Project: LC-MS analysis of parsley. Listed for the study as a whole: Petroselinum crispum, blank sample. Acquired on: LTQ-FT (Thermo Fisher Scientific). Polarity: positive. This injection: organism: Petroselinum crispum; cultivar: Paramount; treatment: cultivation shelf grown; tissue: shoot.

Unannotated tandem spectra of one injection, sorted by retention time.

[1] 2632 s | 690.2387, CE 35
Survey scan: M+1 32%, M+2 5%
246.2466 | 2%
252.2173 | 5%
270.1515 | 37%
271.1642 | 12%
288.1849 | 41%
313.0915 | 2%
379.1138 | 2%
384.3077 | 6%
402.3204 | 6%
420.2531 | 100%
457.2663 | 3%
475.2013 | 3%
540.3109 | 15%
558.3057 | 78%
600.2909 | 2%
672.2117 | 3%

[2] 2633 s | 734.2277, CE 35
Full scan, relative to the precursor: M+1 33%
271.1116 | 3%
420.2012 | 5%
519.1345 | 3%
558.2096 | 3%
651.2063 | 55%
690.2963 | 100%
716.3568 | 5%

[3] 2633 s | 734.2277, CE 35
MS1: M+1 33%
271.1289 | 2%
420.2488 | 6%
558.2673 | 2%
602.2476 | 2%
651.2302 | 61%
652.2042 | 9%
690.2774 | 100%
691.3118 | 26%
716.2362 | 6%

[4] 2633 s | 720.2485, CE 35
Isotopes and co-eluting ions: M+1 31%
246.1534 | 4%
252.1553 | 7%
258.2960 | 2%
270.1238 | 100%
272.1169 | 4%
286.1432 | 3%
288.1596 | 22%
301.1462 | 21%
384.2866 | 18%
402.2040 | 14%
409.1689 | 8%
420.2386 | 61%
469.1777 | 3%
487.2151 | 7%
505.3242 | 6%
570.3193 | 34%
588.3748 | 35%
702.3012 | 8%

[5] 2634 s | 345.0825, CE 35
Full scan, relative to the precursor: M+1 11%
241.0518 | 100%
271.0858 | 2%

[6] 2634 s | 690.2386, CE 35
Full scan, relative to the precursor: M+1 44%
246.1708 | 3%
252.1307 | 3%
270.1732 | 39%
271.1868 | 11%
272.2069 | 2%
288.2354 | 37%
379.2405 | 3%
384.2526 | 7%
402.2429 | 10%
420.3362 | 100%
457.2891 | 4%
475.1887 | 3%
540.3099 | 17%
558.2592 | 76%
600.4252 | 2%
671.2894 | 3%
672.4233 | 3%

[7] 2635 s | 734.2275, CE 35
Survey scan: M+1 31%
271.1610 | 3%
420.2259 | 7%
519.2028 | 3%
558.3165 | 2%
651.1900 | 54%
690.3646 | 100%
716.3091 | 5%

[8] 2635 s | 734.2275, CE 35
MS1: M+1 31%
420.2921 | 5%
519.2946 | 2%
602.2507 | 2%
651.2097 | 57%
652.1742 | 11%
690.2985 | 100%
691.3777 | 23%
716.2988 | 6%

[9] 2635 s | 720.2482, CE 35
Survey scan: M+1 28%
246.0942 | 9%
252.1747 | 8%
270.1570 | 100%
272.2053 | 5%
286.1540 | 5%
288.2433 | 27%
301.1060 | 20%
330.1142 | 3%
343.2343 | 7%
366.2256 | 4%
384.2407 | 16%
402.2347 | 18%
409.2345 | 6%
420.2537 | 69%
427.2325 | 2%
469.2301 | 3%
475.2097 | 3%
487.2887 | 8%
505.2256 | 4%
552.2988 | 3%
570.3215 | 44%
588.3771 | 53%
612.3149 | 2%
630.4044 | 3%
687.3893 | 2%
702.3105 | 7%

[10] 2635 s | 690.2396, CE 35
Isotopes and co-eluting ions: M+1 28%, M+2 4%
246.2507 | 3%
252.0468 | 7%
270.1462 | 57%
271.1868 | 16%
288.2756 | 38%
379.2159 | 4%
384.2586 | 7%
402.1937 | 13%
420.3027 | 100%
439.0339 | 2%
457.2935 | 4%
475.1382 | 3%
540.3651 | 22%
558.2780 | 72%
671.4250 | 3%
672.4265 | 5%

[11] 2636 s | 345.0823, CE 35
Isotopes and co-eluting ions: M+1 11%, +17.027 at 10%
241.1122 | 100%
271.0513 | 2%

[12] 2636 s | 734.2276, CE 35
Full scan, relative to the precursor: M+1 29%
271.1331 | 2%
420.3330 | 6%
519.2020 | 3%
558.3277 | 2%
651.1914 | 51%
690.3399 | 100%
716.2106 | 6%

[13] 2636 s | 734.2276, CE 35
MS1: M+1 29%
271.1122 | 2%
420.2438 | 5%
519.1339 | 2%
602.3249 | 2%
651.2352 | 61%
652.2634 | 11%
690.3140 | 100%
691.2877 | 25%
716.2455 | 6%
717.2515 | 2%

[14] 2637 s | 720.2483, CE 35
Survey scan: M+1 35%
246.2508 | 4%
252.1564 | 7%
258.1852 | 2%
270.1705 | 100%
272.1707 | 3%
286.1624 | 3%
288.2708 | 27%
301.2210 | 26%
343.2714 | 2%
384.3699 | 17%
402.2611 | 16%
409.2990 | 5%
420.2783 | 61%
469.3229 | 2%
487.3398 | 7%
505.2721 | 5%
570.3818 | 33%
588.3259 | 38%
702.3239 | 7%

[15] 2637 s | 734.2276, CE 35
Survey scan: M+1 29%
420.3647 | 3%
421.3375 | 3%
651.3855 | 10%
652.2222 | 39%
653.2383 | 4%
691.2599 | 100%
692.2516 | 9%
717.2332 | 6%

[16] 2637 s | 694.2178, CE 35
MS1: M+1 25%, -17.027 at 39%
213.1159 | 7%
230.9754 | 9%
247.0928 | 19%
271.1823 | 7%
273.1306 | 10%
289.0635 | 20%
301.2511 | 4%
315.0666 | 4%
320.8958 | 6%
339.0938 | 17%
357.0093 | 12%
375.0209 | 8%
393.2252 | 12%
425.1482 | 9%
443.1058 | 27%
461.0907 | 58%
478.4060 | 4%
479.0388 | 29%
519.1193 | 4%
643.3578 | 29%
644.3138 | 4%
647.3713 | 4%
657.3456 | 17%
658.5647 | 5%
661.2704 | 18%
665.3975 | 4%
675.2913 | 100%
676.4496 | 22%

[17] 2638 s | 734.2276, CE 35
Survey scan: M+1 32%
271.1446 | 3%
420.2842 | 5%
519.2844 | 3%
602.2215 | 3%
651.2098 | 53%
690.2819 | 100%
716.3383 | 7%

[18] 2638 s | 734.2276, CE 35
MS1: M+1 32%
271.0956 | 2%
420.2940 | 5%
519.2052 | 2%
602.2025 | 2%
651.2226 | 58%
652.2776 | 8%
690.2782 | 100%
691.2783 | 19%
716.2426 | 6%

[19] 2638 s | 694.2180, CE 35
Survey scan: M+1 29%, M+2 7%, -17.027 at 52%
205.1248 | 7%
212.9181 | 12%
231.0227 | 10%
247.1443 | 23%
271.2240 | 11%
273.0905 | 11%
289.0627 | 18%
316.9837 | 4%
321.0239 | 5%
339.0655 | 20%
356.9863 | 18%
375.1216 | 7%
389.2606 | 5%
393.0920 | 13%
425.1941 | 18%
437.1536 | 6%
443.0421 | 43%
445.9277 | 4%
461.0505 | 79%
479.0042 | 37%
643.3499 | 20%
644.3632 | 5%
657.2446 | 21%
658.3758 | 5%
661.2900 | 26%
662.3716 | 5%
675.2611 | 100%
676.3403 | 23%

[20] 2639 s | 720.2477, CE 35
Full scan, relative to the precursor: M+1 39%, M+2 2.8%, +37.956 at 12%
246.1752 | 5%
252.1490 | 6%
258.2244 | 2%
270.1302 | 100%
272.2446 | 3%
286.2180 | 3%
288.1176 | 30%
301.0825 | 23%
343.2166 | 4%
366.3923 | 3%
384.3141 | 17%
402.2798 | 18%
409.0791 | 8%
420.2998 | 73%
469.4184 | 2%
487.2957 | 7%
505.1030 | 4%
543.1861 | 3%
570.2785 | 36%
588.3902 | 59%
630.3533 | 3%
702.3968 | 7%

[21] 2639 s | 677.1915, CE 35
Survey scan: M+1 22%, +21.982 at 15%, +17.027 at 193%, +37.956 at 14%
205.0615 | 8%
358.3177 | 7%
402.7609 | 19%
464.5665 | 8%
501.4308 | 8%
515.3852 | 15%
540.6172 | 7%
574.0397 | 8%
587.1127 | 11%
589.5384 | 8%
591.5294 | 16%
598.7393 | 10%
604.0852 | 9%
610.9309 | 17%
615.3649 | 18%
616.3395 | 12%
620.1198 | 26%
624.2689 | 27%
632.4908 | 17%
633.4534 | 34%
640.5085 | 22%
644.4976 | 22%
645.3968 | 18%
653.9129 | 23%
656.4661 | 15%
658.3337 | 100%
659.4089 | 27%
667.8121 | 15%

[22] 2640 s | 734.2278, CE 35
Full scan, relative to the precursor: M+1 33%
271.1396 | 3%
332.2536 | 2%
420.3218 | 6%
519.1639 | 3%
602.1611 | 3%
651.1696 | 60%
690.2918 | 100%
716.2925 | 7%

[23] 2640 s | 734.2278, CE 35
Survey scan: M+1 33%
271.1176 | 3%
332.2117 | 2%
420.2426 | 6%
519.1411 | 3%
558.3129 | 2%
565.1767 | 2%
602.1789 | 2%
651.1957 | 57%
652.2264 | 17%
690.2678 | 100%
691.2759 | 38%
716.2813 | 7%
717.3644 | 2%

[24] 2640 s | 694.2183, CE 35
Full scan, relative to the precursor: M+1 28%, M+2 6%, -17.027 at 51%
205.1715 | 10%
213.0391 | 14%
231.0746 | 13%
247.1671 | 26%
249.1405 | 5%
271.1208 | 8%
273.0450 | 16%
289.3016 | 21%
321.2732 | 7%
339.1210 | 24%
357.0327 | 12%
375.1481 | 8%
389.1745 | 5%
392.9996 | 22%
425.1503 | 15%
436.9294 | 8%
443.1151 | 47%
445.8329 | 6%
461.1150 | 95%
479.0336 | 48%
496.8497 | 7%
643.3847 | 31%
657.3447 | 19%
658.3472 | 8%
661.3171 | 26%
665.4798 | 5%
675.2452 | 100%
676.3411 | 20%

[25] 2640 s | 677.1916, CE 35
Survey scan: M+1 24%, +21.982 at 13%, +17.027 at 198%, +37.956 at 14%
205.9738 | 11%
255.0420 | 12%
267.0883 | 11%
285.1381 | 11%
299.1369 | 11%
410.1235 | 12%
429.2473 | 19%
468.9028 | 41%
485.3782 | 16%
490.7314 | 14%
501.5125 | 28%
511.8594 | 23%
555.5737 | 32%
556.9153 | 16%
600.5085 | 19%
605.4460 | 15%
617.3886 | 16%
626.5188 | 16%
627.2181 | 26%
632.6996 | 58%
640.9296 | 11%
645.2366 | 14%
647.1903 | 26%
649.4028 | 17%
654.5131 | 12%
658.2668 | 100%
659.4067 | 93%
660.5582 | 15%

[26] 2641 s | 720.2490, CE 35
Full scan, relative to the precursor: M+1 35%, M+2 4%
216.1101 | 2%
246.0690 | 4%
252.1547 | 6%
270.1325 | 100%
285.9914 | 3%
288.1489 | 35%
301.0490 | 33%
343.2019 | 5%
366.1970 | 2%
384.2720 | 16%
402.2210 | 18%
409.1376 | 10%
420.3069 | 80%
426.9875 | 2%
469.2191 | 3%
487.2192 | 6%
505.2690 | 3%
552.3192 | 2%
570.3293 | 42%
588.3703 | 63%
702.3890 | 8%

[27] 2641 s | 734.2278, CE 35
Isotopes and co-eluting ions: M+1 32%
271.1517 | 3%
288.1527 | 2%
332.2394 | 2%
420.1994 | 5%
519.0965 | 3%
558.3298 | 2%
565.2109 | 2%
602.2418 | 2%
651.1850 | 54%
690.2934 | 100%
716.2549 | 5%

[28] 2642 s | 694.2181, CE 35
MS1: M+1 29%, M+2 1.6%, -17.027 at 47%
205.0242 | 14%
212.9621 | 15%
230.9077 | 24%
247.1144 | 34%
248.7274 | 9%
271.0779 | 14%
273.1072 | 16%
289.1520 | 29%
315.1252 | 7%
320.9736 | 10%
339.0648 | 37%
357.0948 | 27%
375.1118 | 12%
393.1754 | 27%
401.2145 | 6%
425.0923 | 27%
435.2255 | 8%
443.1886 | 53%
446.1391 | 7%
461.0573 | 100%
479.0440 | 73%
497.1050 | 8%
643.3693 | 9%
657.4014 | 15%
661.4196 | 8%
662.4252 | 6%
675.2850 | 55%
676.3660 | 26%

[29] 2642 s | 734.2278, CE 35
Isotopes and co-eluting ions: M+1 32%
420.2062 | 5%
602.2790 | 3%
651.1688 | 54%
652.1970 | 11%
690.3098 | 100%
691.3041 | 25%
716.2628 | 6%

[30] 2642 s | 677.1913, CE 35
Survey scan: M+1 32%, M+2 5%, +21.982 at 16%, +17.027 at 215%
261.0182 | 11%
302.1645 | 9%
364.3209 | 11%
370.9706 | 9%
419.1741 | 13%
428.4008 | 11%
449.1004 | 10%
471.6937 | 38%
504.0851 | 14%
514.8724 | 31%
517.2185 | 10%
520.4252 | 9%
551.9577 | 26%
579.0787 | 9%
607.8127 | 15%
615.3771 | 13%
625.1943 | 15%
630.5771 | 34%
633.6238 | 11%
641.2922 | 12%
644.5789 | 54%
645.3052 | 29%
647.0998 | 11%
648.7074 | 17%
649.4823 | 9%
650.6607 | 40%
658.4031 | 96%
659.4922 | 100%

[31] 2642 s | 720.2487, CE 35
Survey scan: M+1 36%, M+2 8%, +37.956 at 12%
216.2338 | 4%
246.0631 | 4%
252.1734 | 6%
258.1709 | 2%
270.2072 | 81%
286.1333 | 3%
288.1535 | 39%
301.2580 | 18%
343.2167 | 4%
384.3118 | 13%
402.2772 | 14%
409.1851 | 6%
420.2627 | 100%
427.2125 | 3%
433.2006 | 4%
469.3841 | 2%
487.2497 | 5%
570.3112 | 28%
588.2875 | 72%
619.3896 | 2%
630.3212 | 3%
701.5208 | 3%
702.4020 | 5%

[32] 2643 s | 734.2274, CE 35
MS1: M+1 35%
271.2159 | 2%
420.2129 | 5%
519.2697 | 2%
558.3193 | 2%
602.3277 | 2%
651.2580 | 56%
690.2852 | 100%
716.2780 | 5%

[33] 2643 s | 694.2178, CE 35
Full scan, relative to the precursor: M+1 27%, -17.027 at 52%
205.0951 | 13%
213.0526 | 13%
231.0538 | 23%
235.0763 | 5%
247.1494 | 37%
271.1481 | 8%
273.0536 | 17%
289.2008 | 31%
321.0515 | 6%
339.1024 | 32%
356.9506 | 22%
375.1911 | 16%
393.1442 | 26%
410.8923 | 7%
419.1347 | 8%
425.1136 | 22%
437.1004 | 5%
443.1448 | 62%
446.1877 | 7%
460.5358 | 12%
461.1733 | 100%
479.0088 | 50%
519.1195 | 7%
643.3084 | 10%
657.2997 | 10%
658.4575 | 6%
675.2609 | 38%
676.3489 | 18%

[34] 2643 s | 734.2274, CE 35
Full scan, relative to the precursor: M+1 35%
271.1408 | 3%
420.2413 | 5%
464.2535 | 2%
519.3101 | 3%
602.2508 | 3%
651.2339 | 57%
652.2877 | 16%
690.3185 | 100%
691.3056 | 36%
716.2650 | 6%
717.2435 | 2%

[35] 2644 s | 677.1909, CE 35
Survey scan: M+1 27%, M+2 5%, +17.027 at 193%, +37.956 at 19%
302.9050 | 11%
341.3735 | 10%
350.1496 | 12%
355.3934 | 26%
393.0328 | 19%
431.2144 | 18%
483.5020 | 16%
515.3329 | 16%
520.5432 | 16%
538.3406 | 14%
546.1179 | 11%
569.2526 | 44%
574.4236 | 19%
601.3433 | 11%
613.1469 | 12%
615.5373 | 11%
626.7048 | 28%
630.1438 | 14%
632.5417 | 32%
640.0289 | 21%
641.1271 | 11%
643.0960 | 15%
644.3150 | 86%
647.9294 | 13%
650.6284 | 46%
653.6382 | 40%
658.1782 | 100%
659.3195 | 53%

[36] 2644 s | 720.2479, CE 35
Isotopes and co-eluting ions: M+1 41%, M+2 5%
216.1493 | 3%
246.1869 | 3%
252.2568 | 4%
270.2311 | 67%
272.0240 | 2%
286.2259 | 4%
288.2472 | 47%
301.1887 | 25%
343.1694 | 3%
366.3998 | 2%
384.2450 | 10%
402.2878 | 13%
409.3130 | 6%
420.2485 | 100%
433.1721 | 4%
469.2455 | 2%
487.2744 | 5%
505.2682 | 4%
570.2891 | 24%
588.3247 | 85%
630.2209 | 4%
701.6716 | 2%
702.4352 | 4%

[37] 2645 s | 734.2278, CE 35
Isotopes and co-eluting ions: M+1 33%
271.1379 | 3%
420.2402 | 5%
519.2319 | 3%
558.2358 | 2%
651.2101 | 55%
690.3000 | 100%
716.3396 | 6%

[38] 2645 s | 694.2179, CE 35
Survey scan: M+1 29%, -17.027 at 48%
205.1570 | 8%
213.1853 | 9%
230.9982 | 19%
235.0377 | 7%
247.1381 | 30%
249.0274 | 7%
271.1727 | 12%
273.0795 | 18%
289.1577 | 21%
315.0505 | 5%
339.0366 | 29%
357.0931 | 22%
375.0027 | 7%
389.2182 | 7%
393.0933 | 24%
411.0167 | 5%
425.0999 | 20%
443.1278 | 45%
446.0654 | 8%
460.5085 | 9%
461.1831 | 100%
478.5329 | 11%
479.1995 | 38%
643.4603 | 8%
657.2849 | 12%
661.4250 | 5%
675.3564 | 35%
676.2960 | 17%

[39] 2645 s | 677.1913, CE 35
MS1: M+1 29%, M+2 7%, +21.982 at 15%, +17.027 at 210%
371.3162 | 12%
398.0497 | 13%
401.2076 | 15%
467.4733 | 8%
493.6988 | 12%
496.3753 | 11%
515.3111 | 8%
555.9263 | 8%
570.5402 | 9%
586.6783 | 28%
591.5732 | 20%
614.6193 | 24%
615.2439 | 13%
616.2217 | 10%
623.6801 | 62%
626.3463 | 17%
627.1977 | 39%
630.8075 | 36%
633.4743 | 25%
640.3897 | 12%
641.3023 | 14%
644.5760 | 55%
645.3542 | 13%
651.5546 | 11%
658.5853 | 100%
659.3620 | 44%
664.8181 | 19%
666.2873 | 36%

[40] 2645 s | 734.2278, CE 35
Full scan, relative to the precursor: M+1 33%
420.2557 | 6%
519.1700 | 2%
602.2084 | 3%
651.1944 | 56%
652.2726 | 12%
690.3200 | 100%
691.3192 | 28%
716.2258 | 6%
717.2380 | 2%

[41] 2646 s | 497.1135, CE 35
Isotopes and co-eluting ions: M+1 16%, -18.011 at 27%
411.1860 | 3%
453.1982 | 23%
460.2547 | 37%
461.2952 | 20%
469.2497 | 2%
478.2647 | 100%
479.3169 | 59%

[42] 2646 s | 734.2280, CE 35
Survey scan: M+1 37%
420.2676 | 7%
519.2704 | 3%
602.2722 | 2%
651.2022 | 59%
690.2927 | 100%
716.3972 | 5%

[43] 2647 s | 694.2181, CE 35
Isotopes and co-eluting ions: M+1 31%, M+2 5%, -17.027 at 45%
205.0014 | 9%
213.0766 | 18%
231.1051 | 11%
235.1183 | 7%
247.0783 | 30%
271.1310 | 13%
273.1034 | 15%
289.1266 | 23%
321.1320 | 7%
339.0833 | 29%
357.0588 | 21%
375.1396 | 9%
389.3416 | 5%
393.1046 | 19%
410.9750 | 6%
417.2385 | 6%
419.1894 | 9%
425.1041 | 20%
443.1498 | 51%
446.0275 | 8%
461.0419 | 100%
479.0008 | 55%
494.8047 | 5%
643.4352 | 10%
657.3528 | 7%
661.4197 | 8%
675.3516 | 43%
676.2977 | 11%

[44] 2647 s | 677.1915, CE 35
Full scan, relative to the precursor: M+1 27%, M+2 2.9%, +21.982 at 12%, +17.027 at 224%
291.2914 | 5%
318.1939 | 7%
353.1782 | 5%
407.2227 | 5%
411.4596 | 7%
427.8943 | 10%
463.4790 | 11%
471.5638 | 18%
484.1162 | 10%
501.1877 | 7%
502.9205 | 18%
514.3810 | 14%
515.0817 | 10%
556.9629 | 13%
586.9124 | 10%
590.2645 | 6%
593.2608 | 5%
627.4639 | 6%
630.3459 | 17%
631.0623 | 7%
635.5972 | 17%
640.2712 | 19%
644.2318 | 10%
646.8837 | 29%
650.1767 | 17%
658.3535 | 100%
659.3154 | 49%
661.8146 | 25%

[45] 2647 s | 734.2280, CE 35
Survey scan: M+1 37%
271.1674 | 3%
420.2406 | 5%
565.1783 | 2%
602.2991 | 3%
651.1989 | 56%
652.2081 | 16%
690.3167 | 100%
691.3264 | 29%
716.2711 | 5%
717.4094 | 2%

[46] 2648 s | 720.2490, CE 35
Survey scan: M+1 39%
246.0692 | 2%
270.1148 | 43%
288.2119 | 44%
301.1173 | 20%
343.1471 | 3%
384.2977 | 7%
402.2856 | 9%
409.1747 | 5%
420.3209 | 100%
433.2656 | 6%
487.2410 | 6%
505.1188 | 5%
543.4700 | 3%
570.3649 | 12%
588.3022 | 98%
630.3046 | 4%
702.3371 | 3%

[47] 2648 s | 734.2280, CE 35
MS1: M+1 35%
271.1765 | 2%
420.3027 | 7%
519.1731 | 3%
602.2784 | 3%
651.2184 | 53%
690.3055 | 100%
716.3835 | 6%

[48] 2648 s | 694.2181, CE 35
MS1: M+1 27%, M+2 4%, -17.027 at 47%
205.0612 | 7%
213.0786 | 17%
231.0525 | 17%
247.1158 | 32%
249.1279 | 7%
271.1527 | 9%
273.0338 | 16%
289.0578 | 20%
321.0938 | 7%
339.2340 | 22%
357.0629 | 17%
375.0820 | 7%
389.2703 | 6%
393.0419 | 21%
417.2540 | 6%
425.0757 | 20%
443.1371 | 46%
446.0750 | 8%
461.1508 | 100%
479.0095 | 42%
495.0781 | 4%
496.9159 | 6%
623.0178 | 4%
643.3214 | 10%
657.3550 | 8%
661.3719 | 9%
675.3018 | 40%
676.3693 | 12%

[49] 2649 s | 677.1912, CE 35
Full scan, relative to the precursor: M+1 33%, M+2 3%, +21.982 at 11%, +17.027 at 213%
197.1071 | 12%
373.3067 | 12%
380.2756 | 28%
398.1975 | 29%
399.1835 | 12%
431.8155 | 12%
472.6642 | 18%
473.3735 | 17%
482.2022 | 31%
488.7610 | 13%
501.3828 | 18%
515.3956 | 22%
520.7385 | 27%
573.1336 | 12%
579.5536 | 14%
616.4647 | 16%
627.1829 | 89%
629.4337 | 17%
631.8145 | 30%
633.3326 | 42%
640.6877 | 17%
643.0558 | 45%
644.2681 | 27%
645.3936 | 26%
649.7986 | 35%
655.4521 | 22%
658.4525 | 100%
659.3662 | 71%

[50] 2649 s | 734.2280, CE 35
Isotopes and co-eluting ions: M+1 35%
271.1541 | 2%
420.2235 | 5%
519.3204 | 2%
602.2672 | 3%
651.2080 | 62%
652.2630 | 26%
690.2458 | 100%
691.4185 | 49%
716.2790 | 7%
717.2264 | 5%

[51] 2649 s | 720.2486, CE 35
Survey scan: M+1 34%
216.0967 | 2%
246.1111 | 4%
270.2076 | 42%
288.2559 | 50%
301.1007 | 23%
330.2795 | 2%
343.2929 | 3%
384.2676 | 7%
397.2059 | 2%
402.2905 | 6%
420.2390 | 100%
433.2202 | 3%
469.2460 | 4%
487.1772 | 3%
505.0860 | 3%
570.4078 | 17%
588.3331 | 96%
630.2778 | 3%
702.3718 | 5%
